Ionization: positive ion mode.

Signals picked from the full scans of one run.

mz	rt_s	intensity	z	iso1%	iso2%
484.372	1043	2.9e2	-	-	-
860.636	1043	1.6e2	1	50	-
591.534	1043	1.5e2	-	-	-
607.565	1043	1.5e2	-	-	-
519.442	1043	1.5e2	-	-	-
590.539	1044	2.4e2	-	-	-
506.448	1044	1.8e2	-	-	-
646.596	1044	1.8e2	1	58	-
596.587	1044	1.7e2	-	-	-
556.446	1044	1.6e2	-	-	-
419.319	1044	1.6e2	-	-	-
549.491	1044	1.5e2	-	-	-
535.479	1044	1.5e2	-	-	-
593.556	1044	1.4e2	-	-	-
664.635	1044	1.4e2	-	-	-
568.553	1044	1.9e2	-	-	-
563.503	1044	1.8e2	-	-	-
579.542	1044	1.6e2	-	-	-
816.611	1045	2.0e2	1	61	-
566.542	1046	2.6e2	1	43	-
634.590	1046	2.1e2	-	-	-
510.481	1046	1.8e2	-	-	-
650.626	1046	1.7e2	-	-	-
772.588	1046	2.5e2	1	54	-
534.481	1046	2.1e2	-	-	-
610.600	1046	1.8e2	-	-	-
496.458	1046	1.8e2	-	-	-
494.449	1047	1.8e2	-	-	-
603.528	1047	1.4e2	-	-	-
728.568	1047	3.2e2	1	51	-
606.573	1047	2.5e2	-	-	-
561.483	1047	1.4e2	-	-	-
572.452	1048	2.6e2	-	-	-
571.455	1048	1.5e2	-	-	-
615.496	1048	1.5e2	-	-	-
612.511	1048	1.5e2	-	-	-
586.476	1048	1.9e2	-	-	-
656.549	1048	1.6e2	-	-	-
699.572	1048	1.6e2	-	-	-
644.581	1048	1.6e2	-	-	-
698.584	1048	1.5e2	-	-	-
507.445	1048	1.4e2	-	-	-
468.401	1049	1.9e2	-	-	-
685.557	1049	1.6e2	-	-	-
640.524	1050	3.1e2	1	59	-
650.616	1050	1.5e2	-	-	-
549.484	1050	1.5e2	-	-	-
596.497	1050	2.8e2	-	-	-
452.397	1050	1.6e2	-	-	-
482.423	1051	2.1e2	-	-	-
588.524	1051	1.7e2	-	-	-
616.553	1051	1.7e2	-	-	-
532.463	1051	1.6e2	-	-	-
556.439	1051	1.6e2	-	-	-
628.529	1051	1.6e2	-	-	-
549.492	1051	1.5e2	-	-	-
506.449	1051	1.7e2	-	-	-
646.605	1051	1.7e2	-	-	-
606.568	1052	2.7e2	-	-	-
622.596	1052	2.2e2	-	-	-
684.569	1052	1.9e2	-	-	-
658.496	1052	1.4e2	-	-	-
563.506	1052	1.4e2	-	-	-
630.569	1052	1.8e2	-	-	-
557.438	1052	1.6e2	-	-	-
513.404	1052	1.6e2	-	-	-
565.525	1052	1.6e2	-	-	-
570.455	1053	2.2e2	-	-	-
508.458	1054	2.6e2	-	-	-
509.462	1054	1.6e2	-	-	-
478.421	1054	1.4e2	-	-	-
582.563	1055	1.9e2	-	-	-
602.538	1055	1.7e2	-	-	-
660.612	1055	1.5e2	-	-	-
634.590	1055	2.0e2	-	-	-
586.482	1055	1.8e2	-	-	-
102.127	1056	2.2e2	-	-	-
520.460	1056	1.6e2	-	-	-
496.465	1056	1.5e2	-	-	-
776.204	1057	5.6e2	1	75	65
445.308	1057	2.4e2	-	-	-
781.160	1057	2.7e2	1	79	60
401.278	1057	2.6e2	1	27	-
790.219	1057	2.6e2	1	78	63
602.531	1057	1.8e2	-	-	-
634.602	1057	1.8e2	-	-	-
582.570	1057	1.5e2	-	-	-
357.254	1058	2.2e2	-	-	-
487.369	1059	1.4e2	-	-	-
549.486	1059	1.6e2	-	-	-
478.417	1060	1.5e2	-	-	-
580.547	1060	2.3e2	-	-	-
605.549	1060	1.5e2	-	-	-
622.603	1061	2.0e2	-	-	-
552.522	1061	2.8e2	1	48	-
560.493	1061	1.8e2	-	-	-
634.601	1062	2.0e2	-	-	-
468.404	1062	2.0e2	-	-	-
630.554	1062	1.9e2	-	-	-
591.537	1062	1.7e2	-	-	-
494.444	1062	1.7e2	-	-	-
565.523	1062	1.4e2	-	-	-
589.514	1062	1.4e2	-	-	-
536.497	1062	2.3e2	-	-	-
608.587	1062	2.3e2	-	-	-
534.479	1062	2.2e2	-	-	-
498.387	1062	2.0e2	-	-	-
563.504	1062	1.5e2	-	-	-
518.446	1062	1.5e2	-	-	-
614.503	1063	2.3e2	-	-	-
542.428	1063	1.6e2	-	-	-
620.581	1063	2.5e2	-	-	-
454.375	1063	2.4e2	-	-	-
618.570	1063	1.9e2	1	64	-
573.458	1063	1.7e2	-	-	-
523.476	1063	1.6e2	-	-	-
580.556	1064	2.4e2	-	-	-
588.520	1064	1.8e2	-	-	-
589.522	1064	1.5e2	-	-	-
519.442	1064	1.5e2	-	-	-
603.535	1064	1.4e2	-	-	-
550.511	1064	2.4e2	-	-	-
538.510	1064	2.4e2	-	-	-
410.342	1064	2.2e2	1	43	-
570.452	1064	2.0e2	-	-	-
546.477	1064	1.8e2	-	-	-
526.413	1064	1.7e2	-	-	-
492.434	1064	1.7e2	-	-	-
551.503	1064	1.7e2	-	-	-
607.562	1064	1.6e2	-	-	-
615.505	1064	1.6e2	-	-	-
452.394	1064	1.6e2	-	-	-
547.481	1064	1.5e2	-	-	-
528.404	1065	2.4e2	-	-	-
520.461	1065	2.1e2	-	-	-
510.479	1065	1.7e2	-	-	-
554.540	1065	1.6e2	-	-	-
610.598	1065	1.6e2	-	-	-
537.493	1065	1.6e2	-	-	-
656.551	1065	1.6e2	-	-	-
517.425	1065	1.5e2	-	-	-
494.452	1065	1.5e2	-	-	-
509.456	1065	1.5e2	-	-	-
440.355	1065	2.5e2	-	-	-
524.494	1065	2.4e2	-	-	-
594.570	1065	2.4e2	-	-	-
572.455	1065	2.4e2	-	-	-
648.614	1065	1.8e2	1	53	100
529.414	1065	1.7e2	-	-	-
601.502	1065	1.6e2	-	-	-
485.372	1065	1.5e2	-	-	-
602.538	1066	1.8e2	-	-	-
520.465	1066	1.7e2	-	-	-
621.584	1066	1.6e2	-	-	-
535.477	1066	1.6e2	-	-	-
531.433	1066	1.4e2	-	-	-
566.537	1066	2.5e2	-	-	-
636.610	1066	2.0e2	1	57	-
144.979	1067	5.4e2	-	-	-
146.980	1067	3.7e2	-	-	-
486.806	1067	2.2e2	-	-	-
684.576	1067	1.6e2	-	-	-
486.811	1068	3.1e2	1	42	-
103.956	1068	2.4e2	-	-	-
527.835	1068	1.5e2	-	-	-
490.800	1069	2.0e3	1	31	15
449.779	1069	8.5e2	-	-	-
467.789	1069	7.2e2	-	-	-
494.798	1069	5.8e2	-	-	-
453.776	1069	5.7e2	-	-	-
488.807	1069	4.8e2	-	-	-
102.507	1069	6.6e2	-	-	-
190.978	1069	6.1e2	-	-	-
192.978	1069	4.6e2	-	-	-
340.866	1069	4.5e2	-	-	-
103.507	1069	4.1e2	-	-	-
152.954	1069	3.2e2	-	-	-
104.507	1069	2.9e2	-	-	-
312.885	1069	2.6e2	-	-	-
107.962	1069	2.4e2	-	-	-
109.962	1069	1.8e2	-	-	-
421.789	1069	1.5e2	-	-	-
115.967	1069	1.4e2	-	-	-
111.016	1070	8.9e2	-	-	-
139.924	1070	5.1e2	-	-	-
141.922	1070	4.6e2	-	-	-
306.869	1070	2.9e2	-	-	-
184.987	1070	2.6e2	-	-	-
241.883	1070	2.6e2	-	-	-
180.952	1070	4.0e2	-	-	-
223.988	1070	3.2e2	-	-	-
143.921	1070	3.0e2	-	-	-
158.004	1070	1.5e2	-	-	-
172.955	1071	7.4e2	-	-	-
131.930	1071	4.3e2	-	-	-
174.955	1071	4.2e2	-	-	-
144.982	1071	3.3e2	-	-	-
133.930	1071	2.0e2	-	-	-
284.833	1071	1.7e2	-	-	-
158.959	1072	7.2e2	-	-	-
